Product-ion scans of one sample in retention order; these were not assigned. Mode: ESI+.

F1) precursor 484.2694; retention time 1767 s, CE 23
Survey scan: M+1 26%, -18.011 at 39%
61.9934; I=45
134.0921; I=46
184.0448; I=49
190.9602; I=48
269.7914; I=64
270.2340; I=49
484.2739; I=100

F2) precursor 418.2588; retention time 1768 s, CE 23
61.9387; I=82
86.9760; I=96
103.8910; I=100
120.0493; I=80
147.9139; I=84
186.1194; I=82
236.9142; I=88

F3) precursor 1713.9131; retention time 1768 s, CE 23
161.5212; I=77
440.4223; I=94
518.8956; I=81
1007.2263; I=86
1371.2113; I=100
1466.2050; I=96

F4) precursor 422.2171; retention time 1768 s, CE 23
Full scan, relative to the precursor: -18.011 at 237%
91.9365; I=91
118.9434; I=76
119.8512; I=80
306.1657; I=100

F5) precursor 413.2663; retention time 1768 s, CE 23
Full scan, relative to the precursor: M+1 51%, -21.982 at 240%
55.0385; I=19
90.0279; I=16
117.0323; I=14
119.9326; I=16
134.0263; I=22
148.0226; I=18
211.9626; I=16
413.2661; I=100

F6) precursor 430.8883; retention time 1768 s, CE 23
56.0452; I=34
222.0259; I=34
235.8868; I=30
361.0265; I=100

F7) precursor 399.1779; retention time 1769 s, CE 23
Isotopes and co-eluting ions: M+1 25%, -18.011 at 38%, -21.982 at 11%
58.8947; I=2
65.4487; I=2
102.2765; I=2
124.8834; I=2
131.6127; I=2
149.6974; I=2
399.1777; I=100

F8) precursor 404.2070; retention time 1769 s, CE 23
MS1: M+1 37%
52.2791; I=85
66.5929; I=86
69.2892; I=89
81.7742; I=82
82.8665; I=73
154.4801; I=82
203.7075; I=87
238.4695; I=100
284.5297; I=94

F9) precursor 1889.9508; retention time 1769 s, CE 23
218.5192; I=81
571.4446; I=100
595.0451; I=77
723.7093; I=86
1261.9406; I=87
1278.1050; I=99

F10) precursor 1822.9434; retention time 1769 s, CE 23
169.0801; I=81
182.7277; I=92
377.4167; I=84
385.3743; I=91
588.3589; I=71
768.9189; I=78
1669.5203; I=100

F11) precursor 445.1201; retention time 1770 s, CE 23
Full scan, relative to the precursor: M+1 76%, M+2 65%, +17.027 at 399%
71.9996; I=30
178.7923; I=28
264.7101; I=28
359.0274; I=100
374.0722; I=29
406.8387; I=29

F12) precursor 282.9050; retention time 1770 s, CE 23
53.4366; I=82
54.8118; I=90
55.1048; I=86
58.3057; I=93
85.5809; I=100
90.4532; I=88
95.8206; I=95
214.7815; I=98

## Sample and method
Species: Homo sapiens
MS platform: Thermo Orbitrap Exploris 240
This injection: time: 48 hours post infection; strain: HFF-hTERT fibroblasts; material: cultured fibroblast cells; treatment: mock infection; chromatography: Reversed phase; Phenomenex Kinetex C18 (100 x 2.1mm,2.6um); infection status: Uninfected
Data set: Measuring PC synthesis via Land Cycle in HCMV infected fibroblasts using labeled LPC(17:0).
